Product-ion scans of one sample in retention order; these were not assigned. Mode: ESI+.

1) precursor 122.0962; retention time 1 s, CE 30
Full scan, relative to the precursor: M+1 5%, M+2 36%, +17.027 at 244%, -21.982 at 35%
[122.0966, 999]

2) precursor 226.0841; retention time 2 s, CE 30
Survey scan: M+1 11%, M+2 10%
[180.1747, 999];
[226.0843, 685]

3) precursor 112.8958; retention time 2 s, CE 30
[54.8347, 756];
[58.8713, 786];
[63.0261, 891];
[76.9500, 872];
[85.4577, 873];
[100.6112, 730];
[112.8956, 999]

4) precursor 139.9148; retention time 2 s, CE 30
[72.0150, 834];
[116.9723, 999]

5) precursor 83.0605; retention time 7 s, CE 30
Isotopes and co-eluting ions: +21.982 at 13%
[55.0546, 28];
[83.0605, 999]

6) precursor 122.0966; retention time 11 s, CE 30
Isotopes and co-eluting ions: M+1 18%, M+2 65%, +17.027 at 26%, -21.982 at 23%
[79.0543, 15];
[122.0966, 999]

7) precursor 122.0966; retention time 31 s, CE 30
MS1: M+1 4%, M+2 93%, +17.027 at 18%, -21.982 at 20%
[79.0540, 9];
[122.0966, 999]

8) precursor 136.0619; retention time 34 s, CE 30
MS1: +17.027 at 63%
[113.8444, 27];
[136.0620, 999]

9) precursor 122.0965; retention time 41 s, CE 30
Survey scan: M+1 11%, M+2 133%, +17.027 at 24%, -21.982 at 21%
[79.0545, 12];
[122.0965, 999]

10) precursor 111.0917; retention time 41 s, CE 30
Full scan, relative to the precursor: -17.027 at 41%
[70.0653, 107];
[111.0918, 999]

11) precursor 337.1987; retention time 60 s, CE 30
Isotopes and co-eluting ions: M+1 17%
[217.6284, 12];
[293.1724, 32];
[337.1984, 999]

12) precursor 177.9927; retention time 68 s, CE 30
[55.0546, 141];
[71.9904, 127];
[114.0373, 999];
[119.0527, 144]

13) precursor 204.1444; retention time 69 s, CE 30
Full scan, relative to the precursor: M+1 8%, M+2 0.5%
[51.0341, 10];
[51.0371, 6];
[144.1039, 125];
[204.1443, 999]

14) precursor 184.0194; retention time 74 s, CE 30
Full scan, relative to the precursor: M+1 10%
[139.1217, 193];
[184.0195, 999]

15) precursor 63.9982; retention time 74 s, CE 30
[53.0563, 999];
[53.3709, 769]

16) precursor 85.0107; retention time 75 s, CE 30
[50.6725, 17];
[74.6022, 13];
[85.0108, 999]

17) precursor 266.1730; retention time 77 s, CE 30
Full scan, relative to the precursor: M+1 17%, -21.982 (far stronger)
[266.1048, 6];
[266.1729, 999];
[266.2262, 6];
[266.2396, 7]

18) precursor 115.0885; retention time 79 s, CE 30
[69.0700, 122];
[70.0733, 576];
[80.0576, 999];
[87.0999, 67];
[97.0843, 594];
[98.0682, 229]

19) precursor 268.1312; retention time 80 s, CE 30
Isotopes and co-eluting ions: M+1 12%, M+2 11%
[73.0285, 171];
[136.0616, 315];
[169.8330, 128];
[169.9501, 139];
[225.0506, 157];
[268.1282, 999]

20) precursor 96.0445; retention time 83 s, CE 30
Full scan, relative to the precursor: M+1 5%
[68.0496, 34];
[96.0444, 999]

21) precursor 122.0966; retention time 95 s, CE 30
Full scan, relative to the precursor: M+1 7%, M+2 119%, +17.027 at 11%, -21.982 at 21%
[79.0542, 7];
[122.0965, 999]

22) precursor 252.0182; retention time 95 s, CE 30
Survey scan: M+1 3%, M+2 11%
[84.0809, 515];
[119.0526, 32];
[160.0250, 551];
[188.0200, 999];
[252.0177, 27]

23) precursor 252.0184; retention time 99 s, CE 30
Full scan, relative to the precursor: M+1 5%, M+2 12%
[84.0809, 461];
[119.0526, 38];
[160.0251, 512];
[188.0200, 999];
[252.0184, 38]

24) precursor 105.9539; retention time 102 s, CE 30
[64.9275, 999]

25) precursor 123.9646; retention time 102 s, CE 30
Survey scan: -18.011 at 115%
[67.8837, 121];
[83.0605, 999];
[96.0448, 136]

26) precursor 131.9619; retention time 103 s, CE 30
[52.3626, 864];
[74.1679, 853];
[76.6769, 943];
[80.0585, 819];
[118.6718, 999]

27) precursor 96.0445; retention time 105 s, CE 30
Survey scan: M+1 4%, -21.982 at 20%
[78.0339, 21];
[96.0445, 999]

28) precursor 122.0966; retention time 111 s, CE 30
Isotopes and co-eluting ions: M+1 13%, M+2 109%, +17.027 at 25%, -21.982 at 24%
[79.0548, 11];
[122.0965, 999]

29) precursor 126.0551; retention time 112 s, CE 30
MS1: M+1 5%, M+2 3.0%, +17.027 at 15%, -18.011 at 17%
[108.0443, 501];
[126.0551, 999]

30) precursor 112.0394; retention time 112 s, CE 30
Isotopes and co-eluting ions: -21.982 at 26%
[112.0394, 999];
[112.0503, 131];
[112.0756, 21];
[112.0873, 22];
[112.0951, 66]

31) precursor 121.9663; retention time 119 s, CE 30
[79.0544, 999];
[81.0701, 702];
[107.0730, 467]

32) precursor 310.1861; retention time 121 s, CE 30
[209.0319, 999];
[246.0609, 605];
[266.0532, 689]

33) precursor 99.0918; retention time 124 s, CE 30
[58.0654, 999];
[99.0918, 253]

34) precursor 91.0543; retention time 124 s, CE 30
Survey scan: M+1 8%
[65.0388, 170];
[91.0543, 999]

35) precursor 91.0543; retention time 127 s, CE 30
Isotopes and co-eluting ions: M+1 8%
[65.0388, 171];
[91.0543, 999]

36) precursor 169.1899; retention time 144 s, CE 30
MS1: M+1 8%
[59.0494, 93];
[101.0598, 999];
[169.1897, 669]

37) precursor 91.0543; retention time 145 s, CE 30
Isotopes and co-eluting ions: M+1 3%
[65.0388, 157];
[91.0543, 999]

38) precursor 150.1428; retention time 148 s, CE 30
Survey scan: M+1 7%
[60.0811, 84];
[91.0692, 999];
[150.1428, 289]

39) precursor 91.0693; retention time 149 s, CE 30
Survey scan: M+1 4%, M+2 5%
[65.0388, 34];
[91.0692, 999]

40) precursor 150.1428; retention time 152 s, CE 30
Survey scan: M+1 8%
[60.0811, 92];
[91.0693, 999];
[150.1429, 295]

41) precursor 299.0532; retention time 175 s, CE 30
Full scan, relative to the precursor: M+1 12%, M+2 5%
[83.0976, 56];
[136.0621, 322];
[137.0650, 253];
[245.2274, 50];
[299.0550, 999]

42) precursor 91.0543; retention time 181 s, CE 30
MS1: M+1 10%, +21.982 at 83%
[65.0388, 136];
[91.0543, 999]

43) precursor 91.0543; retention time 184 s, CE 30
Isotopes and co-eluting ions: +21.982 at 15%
[65.0388, 137];
[91.0543, 999]

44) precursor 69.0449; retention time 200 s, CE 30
[69.0448, 999]

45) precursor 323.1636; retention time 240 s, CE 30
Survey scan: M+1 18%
[84.0808, 999];
[164.0740, 658];
[323.1634, 586]

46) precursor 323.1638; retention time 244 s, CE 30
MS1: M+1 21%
[84.0809, 999];
[164.0740, 507];
[323.1636, 427]

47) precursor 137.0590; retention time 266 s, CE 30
[95.0431, 264];
[120.0393, 999]

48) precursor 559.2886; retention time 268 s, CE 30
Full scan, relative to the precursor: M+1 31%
[139.8163, 5];
[173.0842, 7];
[233.0976, 7];
[559.2892, 999]

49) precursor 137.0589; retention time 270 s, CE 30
[94.0651, 351];
[120.0385, 999]

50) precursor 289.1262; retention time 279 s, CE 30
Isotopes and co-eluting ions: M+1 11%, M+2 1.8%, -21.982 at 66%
[127.0388, 15];
[289.1259, 999]

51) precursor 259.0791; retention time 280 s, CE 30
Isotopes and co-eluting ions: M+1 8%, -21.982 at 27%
[259.0790, 999]

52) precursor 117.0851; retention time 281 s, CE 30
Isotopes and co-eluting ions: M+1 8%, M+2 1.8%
[75.0633, 14];
[89.0902, 99];
[107.1008, 16];
[117.0851, 999]

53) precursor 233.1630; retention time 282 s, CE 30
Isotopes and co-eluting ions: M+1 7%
[117.0851, 999]

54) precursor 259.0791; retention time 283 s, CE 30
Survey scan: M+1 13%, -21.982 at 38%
[212.8032, 29];
[259.0790, 999]

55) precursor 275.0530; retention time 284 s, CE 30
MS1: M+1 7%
[51.0568, 56];
[70.0653, 68];
[125.9900, 54];
[275.0529, 999]

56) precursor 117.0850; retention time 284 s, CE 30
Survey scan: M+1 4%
[61.9078, 5];
[75.0634, 12];
[89.0903, 86];
[117.0851, 999]

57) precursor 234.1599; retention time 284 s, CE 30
[117.0852, 999];
[118.0892, 684]

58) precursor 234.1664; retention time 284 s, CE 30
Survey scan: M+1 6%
[117.0851, 999];
[118.0893, 660]

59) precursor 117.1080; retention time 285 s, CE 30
[75.0633, 84];
[89.0902, 999];
[107.1006, 74]

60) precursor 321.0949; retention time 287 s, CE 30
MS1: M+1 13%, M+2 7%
[84.0808, 16];
[164.0727, 22];
[321.0950, 999]

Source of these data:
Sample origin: Arabidopsis thaliana
Instrument: Thermo Q Exactive HF hybrid Orbitrap
Method: HILIC amide, positive mode
Material: plant tissue
Title: Arabidopsis Nit1 knockout metabolomics
